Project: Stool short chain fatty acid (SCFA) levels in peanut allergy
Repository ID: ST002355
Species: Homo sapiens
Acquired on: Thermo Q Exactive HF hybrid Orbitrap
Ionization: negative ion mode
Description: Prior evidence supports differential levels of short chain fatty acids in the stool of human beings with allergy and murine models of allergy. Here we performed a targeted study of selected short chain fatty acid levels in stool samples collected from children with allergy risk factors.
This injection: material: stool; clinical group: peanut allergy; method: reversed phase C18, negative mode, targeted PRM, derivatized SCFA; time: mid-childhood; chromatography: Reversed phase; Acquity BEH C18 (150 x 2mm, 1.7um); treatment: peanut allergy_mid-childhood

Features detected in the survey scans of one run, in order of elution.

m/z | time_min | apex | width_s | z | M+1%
259.9091 | 5.37 | 6.5e3 | 5 | - | -
385.8795 | 5.38 | 1.1e4 | 21 | - | -
368.9190 | 5.38 | 8.0e3 | 13 | - | -
152.9243 | 5.38 | 7.1e3 | 2 | - | -
151.0389 | 5.38 | 6.9e3 | 8 | - | -
164.8944 | 5.38 | 6.8e3 | 8 | - | -
314.8733 | 5.38 | 6.5e3 | 2 | - | -
462.8787 | 5.38 | 6.4e3 | 11 | - | -
170.8322 | 5.39 | 1.3e4 | 15 | - | -
247.8897 | 5.39 | 8.0e3 | 9 | - | -
265.9101 | 5.39 | 7.9e3 | 15 | - | -
290.0528 | 5.39 | 1.3e4 | 3 | - | -
400.9091 | 5.39 | 8.5e3 | 6 | - | -
168.9467 | 5.39 | 7.5e3 | 3 | - | -
213.8724 | 5.39 | 6.8e3 | 7 | - | -
430.9279 | 5.39 | 6.5e3 | 4 | - | -
287.9055 | 5.40 | 9.9e3 | 27 | - | -
173.0445 | 5.40 | 8.2e3 | 7 | - | -
252.8832 | 5.40 | 8.0e3 | 7 | - | -
191.9301 | 5.40 | 7.9e3 | 3 | - | -
226.9001 | 5.40 | 7.6e3 | 7 | - | -
282.9531 | 5.40 | 7.5e3 | 4 | - | -
198.9219 | 5.40 | 7.3e3 | 25 | - | -
208.9825 | 5.40 | 6.8e3 | 4 | - | -
174.9140 | 5.40 | 1.9e4 | 7 | - | -
209.9182 | 5.40 | 8.9e3 | 16 | - | -
159.1015 | 5.40 | 8.1e3 | 5 | - | -
332.9158 | 5.40 | 6.4e3 | 5 | - | -
352.9118 | 5.40 | 6.4e3 | 7 | - | -
312.9351 | 5.40 | 7.6e3 | 7 | - | -
163.9403 | 5.40 | 7.2e3 | 8 | - | -
161.0445 | 5.40 | 7.1e3 | 4 | - | -
411.8544 | 5.41 | 9.9e3 | 31 | - | -
345.8638 | 5.41 | 7.6e3 | 3 | - | -
165.8933 | 5.41 | 9.5e3 | 16 | - | -
168.9475 | 5.41 | 8.4e3 | 4 | - | -
333.8771 | 5.41 | 8.0e3 | 5 | - | -
239.8960 | 5.41 | 6.7e3 | 12 | - | -
398.8861 | 5.41 | 6.6e3 | 2 | - | -
215.0667 | 5.41 | 6.6e3 | 5 | - | -
166.9602 | 5.41 | 6.5e3 | 10 | - | -
168.8352 | 5.42 | 9.3e3 | 16 | - | -
321.9421 | 5.42 | 7.8e3 | 3 | - | -
150.8854 | 5.42 | 7.6e3 | 5 | - | -
271.1185 | 5.42 | 7.6e3 | 13 | - | -
350.8580 | 5.42 | 7.5e3 | 3 | - | -
312.8753 | 5.42 | 7.4e3 | 3 | - | -
326.8792 | 5.43 | 1.0e4 | 21 | - | -
183.9136 | 5.43 | 8.5e3 | 10 | - | -
464.8687 | 5.43 | 8.0e3 | 15 | - | -
175.0601 | 5.43 | 8.8e3 | 12 | - | -
242.8744 | 5.43 | 8.2e3 | 4 | - | -
198.8846 | 5.43 | 8.0e3 | 3 | - | -
365.8486 | 5.43 | 7.6e3 | 3 | - | -
366.8745 | 5.43 | 7.4e3 | 2 | - | -
187.9409 | 5.43 | 6.9e3 | 4 | - | -
430.8602 | 5.44 | 1.1e4 | 68 | - | -
209.0118 | 5.44 | 7.1e3 | 10 | - | -
387.8757 | 5.44 | 7.1e3 | 14 | - | -
195.0630 | 5.44 | 6.4e3 | 3 | - | -
388.8736 | 5.44 | 6.3e3 | 3 | - | -
460.8566 | 5.44 | 7.6e3 | 8 | - | -
174.9958 | 5.45 | 1.9e4 | 4 | - | -
426.8479 | 5.45 | 7.1e3 | 6 | - | -
235.9901 | 5.45 | 9.2e3 | 6 | - | -
196.9211 | 5.45 | 7.5e3 | 2 | - | -
217.0711 | 5.45 | 6.6e3 | 5 | - | -
231.0869 | 5.46 | 8.6e3 | 3 | - | -
186.9113 | 5.46 | 6.9e3 | 4 | - | -
273.1342 | 5.46 | 6.5e3 | 7 | - | -
207.0114 | 5.47 | 1.6e4 | 6 | - | -
225.0638 | 5.47 | 1.4e4 | 2 | - | -
159.1015 | 5.47 | 7.7e3 | 5 | - | -
324.8584 | 5.47 | 7.2e3 | 4 | - | -
273.9230 | 5.47 | 6.9e3 | 6 | - | -
320.9579 | 5.47 | 2.0e4 | 4 | - | -
222.9188 | 5.47 | 7.4e3 | 19 | - | -
373.9048 | 5.47 | 6.9e3 | 4 | - | -
360.0424 | 5.48 | 1.6e4 | 3 | - | -
180.9289 | 5.48 | 1.2e4 | 8 | - | -
368.9897 | 5.48 | 1.1e4 | 2 | - | -
199.0967 | 5.48 | 6.8e3 | 8 | - | -
216.9088 | 5.48 | 6.8e3 | 8 | - | -
262.0411 | 5.48 | 2.1e4 | 4 | - | -
322.9556 | 5.48 | 1.3e4 | 4 | - | -
225.0641 | 5.48 | 1.2e4 | 1 | - | -
201.0760 | 5.48 | 1.2e4 | 86 | - | -
338.0604 | 5.48 | 8.8e3 | 2 | - | -
216.8886 | 5.48 | 8.5e3 | 26 | - | -
187.8879 | 5.48 | 7.1e3 | 8 | - | -
464.8686 | 5.48 | 7.0e3 | 1 | - | -
322.0442 | 5.48 | 9.7e3 | 3 | - | -
152.8825 | 5.48 | 7.8e3 | 8 | - | -
250.9152 | 5.48 | 7.8e3 | 9 | - | -
219.8448 | 5.48 | 7.6e3 | 3 | - | -
385.9386 | 5.48 | 7.1e3 | 9 | - | -
341.9053 | 5.48 | 6.9e3 | 2 | - | -
165.9296 | 5.49 | 8.2e3 | 19 | - | -
366.8745 | 5.49 | 7.9e3 | 3 | - | -
336.1311 | 5.50 | 2.3e4 | 3 | - | -
174.9138 | 5.50 | 2.0e4 | 11 | - | -
470.8857 | 5.50 | 8.5e3 | 9 | - | -
399.1268 | 5.50 | 7.5e3 | 2 | - | -
462.8788 | 5.50 | 7.0e3 | 2 | - | -
278.9371 | 5.50 | 6.3e3 | 3 | - | -
294.0341 | 5.50 | 1.2e4 | 7 | - | -
369.8606 | 5.50 | 1.0e4 | 17 | - | -
372.1077 | 5.50 | 1.0e4 | 2 | - | -
163.9403 | 5.50 | 9.1e3 | 2 | - | -
180.0848 | 5.50 | 6.9e3 | 2 | - | -
311.1685 | 5.50 | 6.6e3 | 2 | - | -
168.9468 | 5.51 | 7.4e3 | 4 | - | -
387.8758 | 5.51 | 7.1e3 | 13 | - | -
261.8506 | 5.51 | 7.1e3 | 7 | - | -
269.9059 | 5.51 | 6.7e3 | 2 | - | -
249.0315 | 5.51 | 6.6e3 | 5 | - | -
301.9053 | 5.51 | 6.4e3 | 4 | - | -
181.9309 | 5.52 | 9.0e3 | 11 | - | -
219.8448 | 5.52 | 7.6e3 | 3 | - | -
317.9216 | 5.52 | 7.6e3 | 4 | - | -
392.9513 | 5.52 | 7.3e3 | 5 | - | -
209.0118 | 5.52 | 6.3e3 | 5 | - | -
181.0375 | 5.52 | 1.8e4 | 9 | - | -
306.9030 | 5.52 | 1.3e4 | 7 | - | -
226.9001 | 5.52 | 6.4e3 | 3 | - | -
259.9090 | 5.52 | 6.4e3 | 2 | - | -
304.9060 | 5.52 | 1.4e4 | 8 | - | -
452.8716 | 5.52 | 8.7e3 | 27 | - | -
390.8741 | 5.52 | 7.7e3 | 11 | - | -
377.8572 | 5.52 | 7.7e3 | 20 | - | -
299.8504 | 5.52 | 7.1e3 | 2 | - | -
355.8550 | 5.53 | 6.3e3 | 4 | - | -
272.8800 | 5.53 | 6.9e3 | 9 | - | -
314.9349 | 5.54 | 1.1e4 | 7 | - | -
178.0248 | 5.54 | 9.9e3 | 6 | - | -
291.8647 | 5.54 | 7.3e3 | 9 | - | -
218.0145 | 5.54 | 3.0e4 | 8 | - | -
244.0400 | 5.54 | 1.2e4 | 8 | - | -
210.9828 | 5.54 | 8.8e3 | 16 | - | -
187.9409 | 5.54 | 8.6e3 | 2 | - | -
280.9268 | 5.54 | 7.0e3 | 5 | - | -
278.9295 | 5.55 | 2.5e4 | 7 | - | -
277.9395 | 5.55 | 8.1e3 | 6 | - | -
159.9808 | 5.55 | 7.9e3 | 25 | - | -
308.9116 | 5.55 | 7.6e3 | 10 | - | -
215.0667 | 5.55 | 7.4e3 | 7 | - | -
196.8938 | 5.55 | 9.0e3 | 12 | - | -
265.9101 | 5.55 | 8.0e3 | 10 | - | -
166.0135 | 5.55 | 7.5e3 | 3 | - | -
217.0208 | 5.55 | 7.2e3 | 5 | - | -
168.8352 | 5.55 | 6.7e3 | 3 | - | -
182.0447 | 5.56 | 1.0e4 | 8 | - | -
278.0180 | 5.56 | 7.9e3 | 7 | - | -
242.8747 | 5.56 | 7.1e3 | 5 | - | -
173.0446 | 5.56 | 7.1e3 | 4 | - | -
158.8918 | 5.56 | 7.0e3 | 26 | - | -
356.9406 | 5.56 | 6.7e3 | 3 | - | -
183.9136 | 5.56 | 7.9e3 | 3 | - | -
388.8737 | 5.56 | 7.7e3 | 5 | - | -
345.8639 | 5.56 | 7.7e3 | 13 | - | -
306.8583 | 5.56 | 7.2e3 | 4 | - | -
174.9956 | 5.56 | 1.8e4 | 4 | - | -
180.0831 | 5.56 | 1.4e4 | 4 | - | -
239.8961 | 5.56 | 7.1e3 | 7 | - | -
237.9556 | 5.57 | 8.2e3 | 22 | - | -
151.0389 | 5.57 | 7.6e3 | 8 | - | -
286.8612 | 5.57 | 6.8e3 | 4 | - | -
342.0316 | 5.57 | 1.5e4 | 4 | - | -
378.0084 | 5.57 | 7.7e3 | 4 | - | -
238.0828 | 5.58 | 1.5e4 | 4 | - | -
382.0203 | 5.58 | 1.2e4 | 3 | - | -
360.1046 | 5.58 | 8.2e3 | 2 | - | -
337.0400 | 5.58 | 1.0e4 | 3 | - | -
203.0917 | 5.58 | 8.7e3 | 3 | - | -
253.0594 | 5.58 | 7.4e3 | 3 | - | -
249.0311 | 5.58 | 7.2e3 | 2 | - | -
287.1134 | 5.58 | 6.8e3 | 2 | - | -
368.9190 | 5.58 | 6.4e3 | 5 | - | -
310.0209 | 5.59 | 2.3e4 | 4 | - | -
388.0373 | 5.59 | 1.6e4 | 4 | - | -
314.0992 | 5.59 | 1.6e4 | 3 | - | -
219.8448 | 5.59 | 7.6e3 | 3 | - | -
231.0869 | 5.59 | 7.0e3 | 8 | - | -
469.9126 | 5.59 | 7.9e3 | 22 | - | -
282.8796 | 5.59 | 7.6e3 | 3 | - | -
312.0181 | 5.59 | 7.6e3 | 3 | - | -
168.9474 | 5.60 | 6.7e3 | 7 | - | -
251.9016 | 5.61 | 6.9e3 | 3 | - | -
322.8927 | 5.61 | 6.3e3 | 4 | - | -
297.1526 | 5.61 | 1.4e4 | 16 | - | -
350.9235 | 5.61 | 7.9e3 | 5 | - | -
329.1366 | 5.61 | 7.5e3 | 1 | - | -
317.9217 | 5.61 | 7.2e3 | 5 | - | -
380.8723 | 5.61 | 7.2e3 | 2 | - | -
424.9112 | 5.61 | 6.8e3 | 3 | - | -
157.8619 | 5.61 | 6.5e3 | 3 | - | -
203.8436 | 5.61 | 6.4e3 | 7 | - | -
313.8802 | 5.61 | 6.4e3 | 4 | - | -
470.8857 | 5.62 | 7.2e3 | 5 | - | -
200.0095 | 5.62 | 6.5e3 | 2 | - | -
